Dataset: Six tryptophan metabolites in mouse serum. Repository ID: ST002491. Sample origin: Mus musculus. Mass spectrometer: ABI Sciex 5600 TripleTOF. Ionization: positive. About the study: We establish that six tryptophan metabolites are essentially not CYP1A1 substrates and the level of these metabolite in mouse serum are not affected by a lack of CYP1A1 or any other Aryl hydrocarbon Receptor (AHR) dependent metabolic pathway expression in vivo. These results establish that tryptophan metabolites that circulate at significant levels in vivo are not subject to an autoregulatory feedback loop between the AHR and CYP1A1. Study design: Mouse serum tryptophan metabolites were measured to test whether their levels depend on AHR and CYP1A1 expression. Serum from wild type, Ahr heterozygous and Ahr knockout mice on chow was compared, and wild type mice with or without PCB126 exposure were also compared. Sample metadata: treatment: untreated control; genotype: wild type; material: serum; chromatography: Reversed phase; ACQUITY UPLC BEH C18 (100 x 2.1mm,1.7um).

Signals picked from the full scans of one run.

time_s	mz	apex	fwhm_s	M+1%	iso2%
1072	644.290	2.0e3	43	-	-
1072	401.343	1.9e3	19	-	-
1072	368.340	1.7e3	48	-	-
1072	479.333	1.5e3	43	-	-
1072	887.518	1.3e3	17	-	-
1072	331.211	9.2e2	21	-	-
1072	872.455	8.3e2	14	-	-
1072	394.351	6.0e2	31	-	-
1072	424.244	5.8e2	24	-	-
1074	418.245	1.1e3	43	-	-
1074	838.496	1.1e3	40	-	-
1074	353.799	1.0e3	26	-	-
1074	441.205	8.8e2	17	-	-
1074	285.131	8.8e2	55	-	-
1074	329.189	6.1e2	21	-	-
1074	199.093	5.2e2	21	-	-
1076	402.763	1.5e3	19	-	-
1076	420.239	1.3e3	38	-	-
1076	902.541	7.8e2	21	-	-
1076	409.282	7.4e2	57	-	-
1076	108.080	7.1e2	81	-	-
1079	803.037	2.0e3	10	-	-
1079	337.277	1.7e3	14	-	-
1079	850.577	1.4e3	29	-	-
1079	836.534	1.2e3	24	-	-
1079	865.517	1.0e3	29	-	-
1079	361.297	9.3e2	31	-	-
1079	793.570	8.8e2	31	-	-
1079	872.564	8.5e2	67	-	-
1079	497.340	8.0e2	59	-	-
1079	423.748	7.7e2	24	-	-
1079	907.570	7.2e2	21	-	-
1079	421.753	7.1e2	45	-	-
1079	251.184	6.5e2	26	-	-
1079	714.554	5.7e2	17	-	-
1079	274.275	4.8e2	17	-	-
1081	417.741	1.1e3	26	-	-
1081	309.227	1.0e3	17	-	-
1081	794.543	9.9e2	36	-	-
1081	393.296	9.5e2	43	-	-
1081	338.220	8.8e2	12	-	-
1081	389.253	7.0e2	21	-	-
1081	335.127	6.9e2	21	-	-
1081	594.379	6.1e2	45	-	-
1081	743.571	5.3e2	24	-	-
1081	85.941	3.3e2	17	-	-
1081	186.222	3.1e2	17	-	-
1083	397.183	1.2e3	67	-	-
1083	760.490	9.1e2	21	-	-
1083	885.482	7.2e2	17	-	-
1083	650.401	5.8e2	14	-	-
1086	476.311	1.0e3	26	-	-
1086	502.328	7.0e2	26	-	-
1086	821.523	6.8e2	21	-	-
1086	243.121	6.0e2	12	-	-
1088	902.465	1.4e3	48	-	-
1088	819.509	8.3e2	19	-	-
1088	880.581	7.9e2	14	-	-
1088	371.317	6.7e2	14	-	-
1088	426.307	5.7e2	19	-	-
1088	884.490	3.8e2	12	-	-
1091	799.526	8.4e2	26	-	-
1091	916.590	4.6e2	14	-	-
1093	425.306	7.1e2	19	-	-
1093	257.135	5.9e2	19	-	-
1093	894.607	5.5e2	40	-	-
1093	770.510	4.9e2	14	-	-
1093	380.746	3.7e2	17	-	-
1095	436.255	6.8e2	67	-	-
1098	846.550	2.2e3	76	-	-
1098	197.153	2.1e3	14	-	-
1098	341.163	2.0e3	12	-	-
1098	458.223	1.7e3	14	-	-
1098	352.170	1.5e3	14	-	-
1098	391.286	1.5e3	59	-	-
1098	874.538	1.4e3	12	-	-
1098	447.288	1.2e3	29	-	-
1098	760.527	1.1e3	19	-	-
1098	413.269	1.0e3	29	-	-
1098	769.518	8.6e2	19	-	-
1098	700.457	6.9e2	29	-	-
1098	873.561	5.9e2	36	-	-
1098	819.520	5.8e2	24	-	-
1098	421.237	5.7e2	24	-	-
1098	850.527	5.5e2	17	-	-
1100	816.577	2.2e3	33	-	-
1100	868.533	2.2e3	19	37	-
1100	763.514	2.0e3	12	-	-
1100	334.165	2.0e3	12	-	-
1100	815.553	1.9e3	12	-	-
1100	183.138	1.8e3	10	-	-
1100	344.245	1.8e3	10	-	-
1100	207.175	1.8e3	12	-	-
1100	193.159	1.7e3	12	-	-
1100	343.282	1.7e3	33	-	-
1100	762.540	1.6e3	10	63	-
1100	322.273	1.6e3	10	-	-
1100	165.127	1.6e3	10	-	-
1100	185.153	1.6e3	12	-	-
1100	413.265	1.5e3	38	-	-
1100	864.568	1.5e3	19	-	-
1100	856.577	1.5e3	21	-	-
1100	179.143	1.5e3	14	-	-
1100	378.242	1.4e3	19	-	-
1100	199.169	1.4e3	14	-	-
1100	840.572	1.4e3	29	-	-
1100	739.568	1.3e3	19	-	-
1100	525.369	1.3e3	14	-	-
1100	459.227	1.3e3	12	-	-
1100	546.356	1.3e3	19	-	-
1100	453.308	1.2e3	21	-	-
1100	353.159	1.2e3	24	-	-
1100	239.200	1.2e3	10	-	-
1100	734.579	1.2e3	24	-	-
1100	930.574	1.2e3	10	-	-
1100	139.148	1.1e3	10	-	-
1100	125.133	1.1e3	10	-	-
1100	221.227	1.1e3	12	-	-
1100	425.312	1.1e3	29	-	-
1100	718.592	1.1e3	33	-	-
1100	820.536	1.0e3	21	-	-
1100	798.520	1.0e3	17	-	-
1100	167.142	9.5e2	10	-	-
1100	862.498	9.4e2	55	-	-
1100	542.325	9.2e2	24	-	-
1100	749.529	8.9e2	19	-	-
1100	304.261	7.8e2	14	-	-
1100	906.570	7.6e2	29	-	-
1100	886.513	7.5e2	29	-	-
1100	480.333	7.1e2	24	-	-
1100	401.213	6.5e2	24	-	-
1100	475.293	6.3e2	40	-	-
1100	313.904	4.8e2	55	-	-
1102	379.243	2.1e3	31	45	-
1102	351.284	2.1e3	26	72	-
1102	122.096	1.9e3	185	-	-
1102	794.530	1.8e3	14	-	-
1102	370.258	1.6e3	31	60	-
1102	810.519	1.6e3	40	-	-
1102	819.587	1.6e3	10	-	-
1102	896.554	1.4e3	21	-	-
1102	838.556	1.3e3	21	-	-
1102	744.473	1.3e3	12	-	-
1102	762.507	1.3e3	59	-	-
1102	518.320	1.2e3	19	-	-
1102	729.582	1.2e3	17	-	-
1102	775.566	1.2e3	29	-	-
1102	226.183	9.7e2	14	-	-
1102	874.578	7.4e2	64	-	-
1102	363.164	7.2e2	21	-	-
1102	351.237	7.0e2	24	-	-
1102	600.430	6.1e2	38	-	-
1102	392.228	6.0e2	81	-	-
1102	266.173	5.8e2	33	-	-
1102	236.165	4.7e2	62	-	-
1105	375.229	1.8e3	7	-	-
1105	824.575	1.4e3	26	-	-
1105	417.242	1.2e3	50	-	-
1105	380.742	9.2e2	17	-	-
1105	875.534	6.4e2	14	-	-
1105	457.233	5.8e2	26	-	-
1107	500.483	1.3e3	26	-	-
1107	380.243	1.1e3	26	-	-
1107	540.447	9.8e2	26	-	-
1107	184.072	8.3e2	29	-	-
1107	350.294	6.9e2	24	-	-
1107	150.128	4.3e2	43	-	-
1110	405.372	6.9e2	29	-	-
1110	904.557	5.0e2	24	-	-
1112	496.421	2.1e3	29	37	-
1112	501.377	1.3e3	33	-	-
1112	419.241	6.3e2	26	-	-
1112	568.340	5.8e2	48	-	-
1112	691.539	5.6e2	14	-	-
1114	457.350	2.0e3	31	40	-
1114	452.395	1.8e3	29	34	-
1114	323.258	1.8e3	10	-	-
1114	870.548	1.3e3	21	-	-
1114	422.762	8.8e2	38	-	-
1114	434.763	5.9e2	36	-	-
1114	138.976	4.2e2	29	-	-
1114	786.548	3.4e2	17	-	-
1114	255.120	3.3e2	19	-	-
1114	297.278	3.1e2	31	-	-
1114	874.533	3.0e2	14	-	-
1117	413.324	1.2e3	29	-	-
1117	408.369	1.1e3	26	-	-
1117	502.329	8.8e2	29	-	-
1117	476.311	6.6e2	40	-	-
1117	423.258	6.4e2	14	-	-
1117	108.080	4.5e2	38	-	-
1117	454.300	4.5e2	45	-	-
1117	880.549	4.4e2	19	-	-
1117	438.378	4.1e2	29	-	-
1117	432.281	4.0e2	24	-	-
1117	274.274	3.8e2	33	-	-
1117	431.353	3.2e2	14	-	-
1119	816.539	1.5e3	12	46	-
1119	532.354	1.3e3	40	-	-
1119	678.470	1.1e3	29	-	-
